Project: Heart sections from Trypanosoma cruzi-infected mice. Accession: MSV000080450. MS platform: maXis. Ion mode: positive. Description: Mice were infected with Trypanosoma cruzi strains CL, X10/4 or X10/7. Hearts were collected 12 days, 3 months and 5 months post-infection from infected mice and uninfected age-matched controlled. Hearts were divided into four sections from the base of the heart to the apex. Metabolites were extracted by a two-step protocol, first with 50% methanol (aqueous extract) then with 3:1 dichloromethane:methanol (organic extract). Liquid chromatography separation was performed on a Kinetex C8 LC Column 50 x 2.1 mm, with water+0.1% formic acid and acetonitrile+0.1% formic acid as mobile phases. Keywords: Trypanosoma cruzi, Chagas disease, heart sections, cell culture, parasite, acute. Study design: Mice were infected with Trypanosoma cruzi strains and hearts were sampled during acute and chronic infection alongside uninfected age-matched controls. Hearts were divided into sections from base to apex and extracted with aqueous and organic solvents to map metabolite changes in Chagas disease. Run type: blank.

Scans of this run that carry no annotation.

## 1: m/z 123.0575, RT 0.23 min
ProductMz	height
78.038	7.0
80.052	72.9
96.047	44.9
123.057	100.0

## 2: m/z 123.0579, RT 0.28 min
ProductMz	height
78.036	3.4
80.053	82.7
96.046	11.6
104.069	3.7
106.026	1.9
123.058	100.0

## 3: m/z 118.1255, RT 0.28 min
ProductMz	height
86.100	4.3
91.059	3.6
100.116	75.6
118.126	100.0

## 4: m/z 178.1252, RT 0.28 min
ProductMz	height
76.932	2.4
79.060	3.7
90.951	5.6
91.057	100.0
91.095	2.7
92.058	8.0
93.057	2.9
93.071	2.2
118.091	11.3
119.051	42.3
120.054	5.1
143.882	4.4
161.061	2.3
178.126	36.5

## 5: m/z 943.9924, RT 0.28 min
ProductMz	height
80.949	7.8
84.083	9.8
86.064	10.7
120.083	8.2
136.077	9.8
164.931	11.2
169.103	9.6
193.055	7.8
198.978	8.2
211.109	10.0
302.946	11.0
437.223	8.4
479.155	9.8
943.994	100.0

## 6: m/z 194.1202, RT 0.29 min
ProductMz	height
79.056	3.2
84.964	2.6
91.058	2.5
106.067	5.6
107.051	59.5
107.078	2.0
108.058	6.3
119.052	2.7
135.047	100.0
136.053	6.3
147.005	2.6
165.014	2.9
194.121	38.4

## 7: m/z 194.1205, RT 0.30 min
ProductMz	height
77.006	3.5
79.058	12.5
88.022	3.2
98.062	3.3
107.051	45.1
135.046	100.0
135.085	3.8
135.123	3.0
136.046	3.6
152.052	3.4
169.954	3.7
172.952	3.1
175.158	3.8
194.119	31.2

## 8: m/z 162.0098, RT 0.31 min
ProductMz	height
77.000	11.6
84.962	100.0
88.991	4.7
97.071	14.7
102.970	10.9
103.025	15.1
105.033	12.0
106.966	12.0
109.032	11.6
115.027	8.1
125.023	15.1
139.987	15.1
144.123	9.7
158.965	7.4

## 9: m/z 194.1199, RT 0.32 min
ProductMz	height
102.970	8.6
105.047	9.1
107.051	100.0
108.051	8.1
110.963	7.9
114.040	8.1
120.983	7.9
124.026	8.8
135.047	67.8
137.077	7.9
148.032	9.1
149.016	8.8
153.009	10.9
176.035	8.4

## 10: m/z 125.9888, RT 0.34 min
ProductMz	height
74.979	2.4
82.054	3.7
83.010	2.8
84.963	100.0
102.972	22.6
118.040	3.6
120.984	18.5
122.985	2.3

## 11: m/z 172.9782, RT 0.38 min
ProductMz	height
84.963	100.0
85.970	7.5
90.952	6.5
98.083	8.9
102.974	29.1
105.937	7.2
117.940	7.5
118.949	9.6
120.985	5.1
124.968	6.8
135.949	7.7
138.982	10.7
146.964	8.9
154.967	11.4

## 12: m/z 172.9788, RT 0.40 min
ProductMz	height
80.064	3.0
84.962	100.0
88.995	7.3
102.973	16.7
104.008	12.7
113.968	8.1
114.961	10.2
120.980	8.6
128.012	9.2
136.956	28.6
138.990	16.4
146.960	3.8
154.936	11.3
154.998	8.1

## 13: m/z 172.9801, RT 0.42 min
ProductMz	height
74.954	10.7
74.980	5.5
81.077	10.1
84.963	100.0
100.936	13.6
102.971	23.4
105.932	6.6
113.965	4.6
115.969	9.2
120.985	7.2
126.971	14.2
128.954	15.3
146.963	16.5

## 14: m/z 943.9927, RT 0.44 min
ProductMz	height
297.893	15.5
419.868	19.8
432.806	9.7
499.821	11.6
501.876	7.2
509.752	5.3
543.740	15.5
583.816	7.7
586.689	10.1
913.503	10.6
943.985	100.0

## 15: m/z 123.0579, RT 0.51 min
ProductMz	height
78.038	10.7
80.053	96.1
93.015	9.6
96.049	15.7
106.031	6.3
123.057	100.0

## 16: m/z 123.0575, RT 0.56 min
ProductMz	height
78.037	4.0
79.943	4.5
80.052	36.3
96.047	32.4
123.058	100.0

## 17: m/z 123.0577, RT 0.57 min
ProductMz	height
78.038	4.6
80.053	90.1
96.047	24.8
123.058	100.0

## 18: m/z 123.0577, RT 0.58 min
ProductMz	height
78.036	15.1
80.052	50.1
96.048	27.7
97.040	4.8
123.058	100.0

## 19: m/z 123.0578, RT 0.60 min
ProductMz	height
78.038	4.0
80.051	77.5
80.115	1.7
80.995	4.1
81.053	3.9
96.049	20.7
115.008	4.3
123.058	100.0

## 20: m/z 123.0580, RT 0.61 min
ProductMz	height
80.052	80.2
95.067	7.6
96.045	19.2
98.087	2.9
123.059	100.0

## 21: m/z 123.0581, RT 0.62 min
ProductMz	height
80.053	47.4
96.048	31.1
105.040	7.2
106.033	11.8
123.057	100.0

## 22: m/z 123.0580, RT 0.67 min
ProductMz	height
78.035	12.2
80.053	42.6
81.055	6.3
96.049	19.1
123.058	100.0

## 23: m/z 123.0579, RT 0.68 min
ProductMz	height
78.035	13.8
80.052	37.2
81.073	4.2
96.043	3.3
106.032	2.4
123.058	100.0

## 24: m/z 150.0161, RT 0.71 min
ProductMz	height
78.999	12.5
80.997	12.8
84.963	100.0
86.966	14.4
90.906	19.5
99.006	22.2
102.972	28.0
106.028	12.5
106.068	18.3
108.988	12.8
117.016	13.2
122.023	21.0
127.003	19.8
132.009	13.6

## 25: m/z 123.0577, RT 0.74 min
ProductMz	height
78.018	4.8
78.038	8.8
80.053	100.0
83.066	4.4
96.045	18.7
97.009	3.7
105.046	3.8
106.030	3.0
123.059	97.3

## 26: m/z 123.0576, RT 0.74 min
ProductMz	height
78.038	6.1
79.057	6.7
80.052	85.2
80.996	5.4
96.045	25.1
106.034	6.3
107.025	4.6
111.034	4.4
123.057	100.0

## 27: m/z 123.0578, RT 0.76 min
ProductMz	height
78.037	5.6
80.052	94.6
95.089	4.9
96.046	10.1
123.059	100.0

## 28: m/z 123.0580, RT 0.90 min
ProductMz	height
78.039	12.0
79.041	4.1
80.053	86.4
95.065	11.3
96.046	14.8
123.057	100.0

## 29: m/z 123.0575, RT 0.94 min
ProductMz	height
78.037	11.0
80.052	100.0
81.056	4.0
95.053	4.6
96.048	14.1
97.051	2.4
98.051	2.8
105.047	3.0
106.030	2.2
107.033	2.5
123.058	72.3

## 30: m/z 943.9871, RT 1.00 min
ProductMz	height
460.889	4.8
527.810	11.0
530.112	14.0
543.774	8.6
631.693	8.6
662.175	7.2
681.105	7.5
766.768	4.8
779.064	9.2
852.945	5.8
897.400	7.9
922.998	11.0
943.988	100.0

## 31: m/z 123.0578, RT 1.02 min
ProductMz	height
78.035	9.8
80.052	66.1
80.091	2.7
81.055	6.7
96.045	13.5
105.045	6.7
123.056	100.0

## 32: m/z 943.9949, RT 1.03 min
ProductMz	height
453.950	13.7
476.088	6.9
539.782	10.8
542.392	13.4
558.842	7.2
573.305	14.1
577.366	6.5
613.231	7.5
615.174	6.2
625.026	11.8
641.162	7.2
768.808	7.8
811.826	9.5
943.992	100.0

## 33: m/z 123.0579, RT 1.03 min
ProductMz	height
78.036	5.3
80.052	68.9
96.047	11.3
106.029	3.5
123.058	100.0

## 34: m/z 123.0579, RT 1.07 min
ProductMz	height
78.038	4.9
80.052	49.1
96.045	13.9
97.054	4.3
106.031	3.6
123.058	100.0

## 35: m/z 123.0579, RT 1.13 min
ProductMz	height
78.038	12.6
80.053	77.2
85.947	5.3
96.044	10.2
106.020	4.7
123.058	100.0

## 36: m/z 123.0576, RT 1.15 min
ProductMz	height
78.038	12.7
80.053	72.7
96.031	6.1
96.048	10.3
105.046	6.1
123.058	100.0

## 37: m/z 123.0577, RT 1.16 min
ProductMz	height
78.036	8.2
78.057	4.6
79.030	4.2
80.053	100.0
96.049	15.1
97.010	4.2
106.033	3.2
123.058	99.9

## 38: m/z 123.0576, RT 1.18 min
ProductMz	height
78.040	6.2
80.052	39.2
81.054	8.4
96.044	13.3
106.034	4.7
123.058	100.0

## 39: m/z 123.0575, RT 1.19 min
ProductMz	height
78.037	17.7
80.053	88.6
96.046	15.3
105.044	5.6
123.057	100.0

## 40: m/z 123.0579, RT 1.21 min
ProductMz	height
78.037	35.9
80.052	66.2
96.046	16.9
123.057	100.0

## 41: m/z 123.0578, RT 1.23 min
ProductMz	height
78.039	9.8
79.044	10.8
80.052	100.0
81.053	4.6
96.049	27.9
106.030	3.7
121.039	4.8
123.058	99.0

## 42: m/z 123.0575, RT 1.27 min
ProductMz	height
80.053	70.0
80.995	5.3
96.045	24.9
104.013	8.3
123.057	100.0

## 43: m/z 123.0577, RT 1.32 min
ProductMz	height
80.052	69.5
83.066	4.5
96.047	36.6
123.058	100.0

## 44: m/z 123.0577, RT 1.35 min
ProductMz	height
78.038	7.0
79.881	5.4
80.052	100.0
96.048	20.9
97.049	9.4
123.056	96.7

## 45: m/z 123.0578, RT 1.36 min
ProductMz	height
78.035	16.2
80.051	45.1
84.050	4.3
123.058	100.0

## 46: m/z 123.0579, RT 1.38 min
ProductMz	height
78.037	6.0
80.052	60.4
81.057	6.2
96.048	37.0
123.057	100.0

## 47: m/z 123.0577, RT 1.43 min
ProductMz	height
78.036	10.8
80.053	100.0
96.047	15.1
106.034	13.4
123.058	96.6

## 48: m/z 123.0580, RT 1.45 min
ProductMz	height
79.044	10.1
80.052	100.0
80.110	4.0
96.045	14.9
123.058	72.8

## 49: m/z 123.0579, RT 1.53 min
ProductMz	height
78.036	5.1
80.052	89.1
96.048	16.9
123.058	100.0

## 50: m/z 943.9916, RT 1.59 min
ProductMz	height
521.359	14.1
639.604	9.0
750.724	12.5
811.665	11.3
843.811	7.4
927.328	6.2
944.000	100.0

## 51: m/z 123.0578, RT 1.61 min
ProductMz	height
80.052	72.6
85.886	2.1
96.048	13.4
123.057	100.0

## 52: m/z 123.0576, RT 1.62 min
ProductMz	height
78.034	5.8
79.041	7.9
80.052	80.9
96.047	15.1
123.059	100.0

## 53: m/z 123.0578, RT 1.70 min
ProductMz	height
78.037	18.2
80.053	53.5
96.048	11.8
106.028	5.5
123.057	100.0

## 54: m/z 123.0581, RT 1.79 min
ProductMz	height
78.035	7.0
79.043	5.6
80.052	98.7
106.034	5.6
123.057	100.0

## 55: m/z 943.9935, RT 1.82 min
ProductMz	height
453.929	10.3
457.790	4.8
499.919	17.5
589.298	11.1
611.235	13.1
631.576	7.5
635.666	8.3
721.098	7.5
729.648	9.1
911.524	11.9
911.923	4.8
914.606	6.7
937.602	6.3
943.989	100.0

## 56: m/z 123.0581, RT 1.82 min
ProductMz	height
78.035	4.9
80.053	78.1
81.056	6.2
95.074	2.1
95.108	3.2
95.120	2.8
96.045	22.8
105.048	3.4
106.024	6.5
123.058	100.0

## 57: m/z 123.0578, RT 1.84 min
ProductMz	height
78.037	10.1
80.053	78.8
81.055	9.1
96.043	11.8
123.059	100.0

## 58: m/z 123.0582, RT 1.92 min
ProductMz	height
78.038	3.4
79.031	3.4
80.052	57.0
81.045	3.2
96.045	23.5
96.999	4.3
99.005	3.0
100.014	3.8
123.057	100.0

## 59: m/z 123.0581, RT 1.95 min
ProductMz	height
78.037	27.3
80.052	77.9
96.050	2.5
105.040	5.8
123.058	100.0

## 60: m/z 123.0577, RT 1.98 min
ProductMz	height
80.053	87.7
80.112	3.1
96.049	34.6
123.058	100.0
